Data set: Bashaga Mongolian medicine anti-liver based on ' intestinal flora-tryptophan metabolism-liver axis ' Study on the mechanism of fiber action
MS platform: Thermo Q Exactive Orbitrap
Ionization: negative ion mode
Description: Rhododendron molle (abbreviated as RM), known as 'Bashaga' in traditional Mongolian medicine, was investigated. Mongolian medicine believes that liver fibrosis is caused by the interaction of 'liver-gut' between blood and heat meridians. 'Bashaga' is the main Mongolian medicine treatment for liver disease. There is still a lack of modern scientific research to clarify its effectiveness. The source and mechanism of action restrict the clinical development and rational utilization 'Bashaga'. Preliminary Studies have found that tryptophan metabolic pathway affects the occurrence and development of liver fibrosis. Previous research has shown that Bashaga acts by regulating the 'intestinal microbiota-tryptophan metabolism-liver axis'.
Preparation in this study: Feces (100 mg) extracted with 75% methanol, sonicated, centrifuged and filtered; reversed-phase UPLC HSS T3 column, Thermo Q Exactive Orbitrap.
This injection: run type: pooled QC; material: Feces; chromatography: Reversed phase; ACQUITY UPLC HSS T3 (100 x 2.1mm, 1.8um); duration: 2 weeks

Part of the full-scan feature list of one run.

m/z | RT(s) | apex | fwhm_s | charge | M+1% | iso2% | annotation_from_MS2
199.804 | 136 | 5.3e5 | 13 | - | - | - |
115.920 | 138 | 1.3e6 | 113 | 1 | 3 | - |
151.025 | 142 | 2.2e7 | 8 | 1 | 5 | 1 |
135.030 | 142 | 7.1e6 | 8 | 1 | 5 | - |
290.088 | 142 | 3.0e6 | 8 | 1 | 12 | - |
158.045 | 142 | 2.6e6 | 8 | - | - | - |
167.020 | 142 | 1.8e6 | 8 | - | - | - |
191.001 | 142 | 1.6e6 | 8 | - | - | - |
457.120 | 142 | 1.6e6 | 10 | 1 | 20 | - |
250.951 | 142 | 1.4e6 | 8 | - | - | - |
128.034 | 142 | 1.2e6 | 10 | - | - | - |
133.050 | 142 | 9.4e5 | 8 | - | - | - |
257.114 | 142 | 8.3e5 | 8 | - | - | - |
619.172 | 142 | 7.6e5 | 10 | 1 | 25 | - |
243.062 | 142 | 5.7e5 | 10 | - | - | - |
186.040 | 142 | 5.3e5 | 10 | - | - | - |
160.061 | 142 | 5.2e5 | 10 | - | - | - |
188.056 | 144 | 4.1e6 | 10 | 1 | 7 | - |
495.184 | 144 | 2.0e6 | 8 | 1 | 18 | - |
264.018 | 144 | 1.7e6 | 8 | - | - | - |
198.040 | 144 | 1.4e6 | 8 | - | - | - |
245.114 | 144 | 1.3e6 | 12 | 1 | 10 | - |
202.072 | 144 | 8.0e5 | 23 | - | - | - |
180.066 | 144 | 5.3e5 | 6 | - | - | - |
173.081 | 144 | 5.3e5 | 8 | - | - | - |
206.996 | 146 | 5.5e6 | 10 | 1 | 7 | 4 |
292.104 | 146 | 3.2e6 | 10 | 1 | 12 | - |
392.029 | 146 | 1.6e6 | 10 | 1 | 17 | - |
227.067 | 146 | 1.1e6 | 10 | - | - | - |
142.050 | 146 | 1.0e6 | 10 | - | - | - |
275.023 | 148 | 4.5e6 | 8 | 1 | 12 | 5 |
251.078 | 148 | 4.3e6 | 8 | - | - | - |
267.074 | 148 | 1.5e6 | 10 | 1 | 8 | - | C10H11N4O5-
117.018 | 148 | 1.2e6 | 8 | - | - | - |
266.090 | 148 | 8.5e5 | 10 | - | - | - |
259.130 | 148 | 7.3e5 | 10 | 1 | 12 | - |
182.045 | 150 | 1.6e7 | 8 | 1 | 8 | - |
138.055 | 150 | 4.8e6 | 8 | - | - | - |
226.035 | 150 | 1.3e6 | 11 | 1 | 10 | - |
305.034 | 150 | 1.3e6 | 6 | 1 | 12 | - |
273.109 | 150 | 6.0e5 | 11 | - | - | - |
186.076 | 150 | 5.6e5 | 11 | - | - | - |
379.107 | 150 | 5.5e5 | 13 | 1 | 19 | - |
214.017 | 150 | 5.5e5 | 6 | - | - | - |
181.036 | 150 | 5.4e5 | 8 | - | - | - |
184.061 | 152 | 5.6e5 | 11 | - | - | - |
241.083 | 154 | 1.9e6 | 8 | 1 | 10 | - |
377.091 | 154 | 1.0e6 | 15 | 1 | 15 | - |
287.089 | 154 | 6.9e5 | 8 | - | - | - |
147.065 | 156 | 1.5e6 | 8 | - | - | - |
222.040 | 159 | 4.3e6 | 8 | 1 | 10 | - |
131.034 | 159 | 3.4e6 | 8 | - | - | - |
307.086 | 159 | 1.6e6 | 10 | 1 | 14 | - |
274.094 | 159 | 1.5e6 | 8 | - | - | - |
232.028 | 159 | 8.8e5 | 10 | - | - | - |
162.019 | 159 | 7.0e5 | 10 | - | - | - |
218.103 | 161 | 7.6e6 | 8 | 1 | 9 | - |
318.029 | 161 | 1.0e6 | 8 | - | - | - |
183.029 | 161 | 8.9e5 | 8 | - | - | - |
187.108 | 161 | 5.4e5 | 11 | - | - | - |
156.066 | 163 | 7.4e5 | 11 | - | - | - |
231.087 | 163 | 5.4e5 | 19 | - | - | - |
206.045 | 165 | 7.5e6 | 11 | 1 | 11 | - |
160.040 | 165 | 2.4e6 | 11 | - | - | - |
198.040 | 165 | 1.7e6 | 9 | - | - | - |
162.055 | 165 | 9.7e5 | 8 | - | - | - |
204.030 | 165 | 8.2e5 | 9 | - | - | - |
269.151 | 165 | 6.0e5 | 9 | - | - | - |
229.155 | 167 | 6.8e5 | 13 | 1 | 14 | - |
263.060 | 167 | 5.9e5 | 11 | - | - | - |
267.091 | 167 | 5.4e5 | 9 | - | - | - |
184.061 | 169 | 2.3e6 | 9 | - | - | - |
115.039 | 169 | 2.1e6 | 9 | - | - | - |
278.067 | 171 | 1.3e6 | 11 | 1 | 11 | - |
239.104 | 171 | 6.3e5 | 11 | - | - | - |
181.050 | 176 | 1.3e6 | 11 | - | - | - |
161.081 | 176 | 1.0e6 | 11 | - | - | - |
303.145 | 176 | 7.7e5 | 17 | 1 | 17 | - |
469.081 | 176 | 6.0e5 | 8 | - | - | - |
144.044 | 178 | 5.3e6 | 8 | - | - | - |
188.035 | 178 | 3.6e6 | 11 | 1 | 9 | - |
291.127 | 178 | 1.2e6 | 8 | 1 | 15 | 24 |
137.060 | 178 | 1.1e6 | 8 | - | - | - |
303.091 | 178 | 9.5e5 | 25 | - | - | - |
271.119 | 178 | 7.1e5 | 11 | - | - | - |
245.139 | 178 | 6.4e5 | 23 | 1 | 18 | - |
206.045 | 180 | 1.2e8 | 11 | 1 | 12 | - |
162.055 | 180 | 3.4e7 | 8 | 1 | 10 | - |
160.039 | 180 | 1.0e7 | 8 | 1 | 9 | - |
305.971 | 180 | 7.9e6 | 8 | 1 | 14 | - |
117.054 | 180 | 3.5e6 | 6 | - | - | - |
269.042 | 180 | 1.9e6 | 9 | 1 | 9 | 22 |
359.081 | 180 | 1.3e6 | 11 | 1 | 16 | - |
307.086 | 180 | 1.2e6 | 15 | 1 | 14 | - |
413.099 | 180 | 1.1e6 | 13 | - | - | - |
361.095 | 180 | 9.1e5 | 11 | 1 | 16 | - |
319.086 | 180 | 8.5e5 | 13 | 1 | 10 | - |
305.106 | 180 | 7.8e5 | 15 | - | - | - |
176.034 | 180 | 6.2e5 | 11 | - | - | - |
333.101 | 180 | 5.8e5 | 13 | - | - | - |
397.187 | 182 | 1.3e6 | 15 | - | - | - |
309.102 | 182 | 6.0e5 | 21 | - | - | - |
259.155 | 184 | 3.7e6 | 8 | 1 | 13 | - |
134.894 | 184 | 2.2e6 | 51 | - | - | - |
285.171 | 186 | 1.1e7 | 10 | 1 | 17 | - |
331.119 | 186 | 3.0e6 | 8 | 1 | 19 | - |
259.119 | 186 | 1.0e6 | 19 | - | - | - |
379.176 | 186 | 7.7e5 | 8 | - | - | - |
220.061 | 186 | 7.1e5 | 10 | - | - | - |
287.186 | 188 | 1.0e7 | 6 | 1 | 15 | - |
165.018 | 188 | 5.2e6 | 10 | 1 | 8 | - |
195.066 | 188 | 3.1e6 | 10 | - | - | - |
121.028 | 188 | 1.4e6 | 15 | 1 | 7 | - |
177.055 | 188 | 1.1e6 | 8 | - | - | - |
243.124 | 190 | 2.8e7 | 8 | 1 | 12 | - |
229.144 | 190 | 1.4e7 | 8 | 1 | 11 | - |
635.272 | 190 | 1.3e6 | 10 | 1 | 37 | - |
343.049 | 190 | 7.0e5 | 8 | - | - | - |
185.027 | 192 | 8.3e6 | 8 | 1 | 8 | - |
144.044 | 192 | 8.3e6 | 10 | 1 | 12 | - |
361.223 | 192 | 3.6e6 | 10 | 1 | 21 | - |
487.237 | 192 | 1.5e6 | 8 | 1 | 22 | - |
217.108 | 192 | 1.3e6 | 15 | 1 | 13 | - |
201.113 | 192 | 1.3e6 | 10 | - | - | - |
375.109 | 192 | 8.8e5 | 10 | - | - | - |
575.320 | 192 | 7.3e5 | 6 | - | - | - |
331.176 | 192 | 5.5e5 | 17 | - | - | - |
190.050 | 194 | 1.2e7 | 8 | 1 | 10 | - |
146.060 | 194 | 6.2e6 | 11 | 1 | 10 | - |
361.130 | 194 | 1.1e6 | 13 | - | - | - |
307.122 | 194 | 8.4e5 | 8 | - | - | - |
466.292 | 194 | 8.2e5 | 13 | 1 | 21 | - |
345.100 | 194 | 7.0e5 | 32 | 1 | 18 | - |
289.976 | 194 | 6.8e5 | 8 | - | - | - |
479.149 | 194 | 6.5e5 | 8 | - | - | - |
215.092 | 194 | 6.3e5 | 32 | - | - | - |
136.891 | 194 | 5.9e5 | 53 | - | - | - |
241.108 | 197 | 2.0e7 | 8 | 1 | 13 | 1 |
227.129 | 197 | 5.6e6 | 11 | 1 | 12 | - |
209.045 | 197 | 4.5e6 | 8 | 1 | 11 | - |
257.139 | 197 | 2.1e6 | 15 | 1 | 14 | - |
243.160 | 197 | 1.7e6 | 11 | 1 | 13 | - |
137.023 | 197 | 1.3e6 | 8 | - | - | - |
307.086 | 197 | 1.2e6 | 11 | - | - | - |
363.239 | 197 | 9.3e5 | 13 | 1 | 22 | - |
176.034 | 197 | 6.3e5 | 11 | - | - | - |
181.086 | 197 | 6.2e5 | 11 | - | - | - |
289.075 | 197 | 5.8e5 | 15 | - | - | - |
173.081 | 199 | 4.8e6 | 8 | 1 | 9 | - |
369.112 | 199 | 1.3e6 | 8 | - | - | - |
159.065 | 199 | 1.2e6 | 8 | - | - | - |
445.114 | 199 | 1.1e6 | 8 | - | - | - |
367.213 | 199 | 1.0e6 | 11 | 1 | 23 | - |
379.213 | 199 | 7.6e5 | 19 | 1 | 25 | - |
405.120 | 199 | 5.5e5 | 11 | - | - | - |
529.338 | 199 | 5.4e5 | 21 | - | - | - |
301.166 | 201 | 2.5e7 | 8 | 1 | 16 | - |
131.070 | 201 | 1.4e7 | 6 | 1 | 7 | - |
383.128 | 201 | 1.8e6 | 6 | 1 | 19 | - |
289.166 | 201 | 1.8e6 | 11 | 1 | 16 | - |
299.150 | 201 | 1.6e6 | 10 | 1 | 13 | - |
381.192 | 201 | 1.2e6 | 10 | - | - | - |
401.091 | 201 | 1.2e6 | 8 | - | - | - |
649.288 | 201 | 1.0e6 | 8 | 1 | 38 | - |
287.150 | 201 | 9.8e5 | 38 | 1 | 15 | - |
371.128 | 201 | 9.1e5 | 8 | - | - | - |
271.155 | 201 | 8.6e5 | 41 | 1 | 17 | - |
423.169 | 201 | 7.7e5 | 23 | 1 | 19 | - |
591.319 | 201 | 5.8e5 | 8 | - | - | - |
209.081 | 201 | 5.3e5 | 17 | - | - | - |
327.087 | 203 | 5.0e6 | 8 | 1 | 21 | - |
387.109 | 203 | 4.2e6 | 11 | 1 | 21 | - |
403.103 | 203 | 3.1e6 | 8 | 1 | 20 | - |
275.187 | 203 | 2.7e6 | 8 | - | - | - |
225.113 | 203 | 1.8e6 | 8 | 1 | 12 | - |
395.171 | 203 | 1.7e6 | 11 | 1 | 19 | - |
162.055 | 203 | 1.6e6 | 10 | - | - | - |
283.155 | 203 | 1.4e6 | 13 | 1 | 16 | - |
305.118 | 203 | 7.4e5 | 15 | - | - | - |
301.108 | 203 | 6.8e5 | 8 | - | - | - |
153.018 | 203 | 6.4e5 | 11 | - | - | - |
129.055 | 205 | 1.1e7 | 15 | 1 | 7 | - |
337.039 | 205 | 8.1e6 | 11 | 1 | 16 | 3 |
315.124 | 205 | 6.9e6 | 8 | 1 | 17 | - |
385.144 | 205 | 6.4e6 | 8 | 1 | 15 | - |
251.059 | 205 | 1.3e6 | 8 | - | - | - |
363.182 | 205 | 8.0e5 | 8 | - | - | - |
450.297 | 205 | 5.7e5 | 11 | - | - | - |
248.093 | 205 | 5.4e5 | 8 | - | - | - |
165.055 | 207 | 2.0e7 | 8 | 1 | 9 | - |
121.065 | 207 | 2.4e6 | 8 | - | - | - |
659.213 | 207 | 2.2e6 | 6 | - | - | - |
347.244 | 207 | 2.0e6 | 13 | 1 | 23 | - |
171.065 | 207 | 1.7e6 | 8 | - | - | - |
119.049 | 207 | 1.6e6 | 8 | - | - | - |
429.028 | 207 | 1.5e6 | 11 | - | - | - |
193.050 | 207 | 1.3e6 | 6 | - | - | - |
359.208 | 207 | 1.3e6 | 21 | 1 | 23 | - |
405.158 | 207 | 1.3e6 | 17 | 1 | 24 | - |
351.085 | 207 | 1.1e6 | 11 | - | - | - |
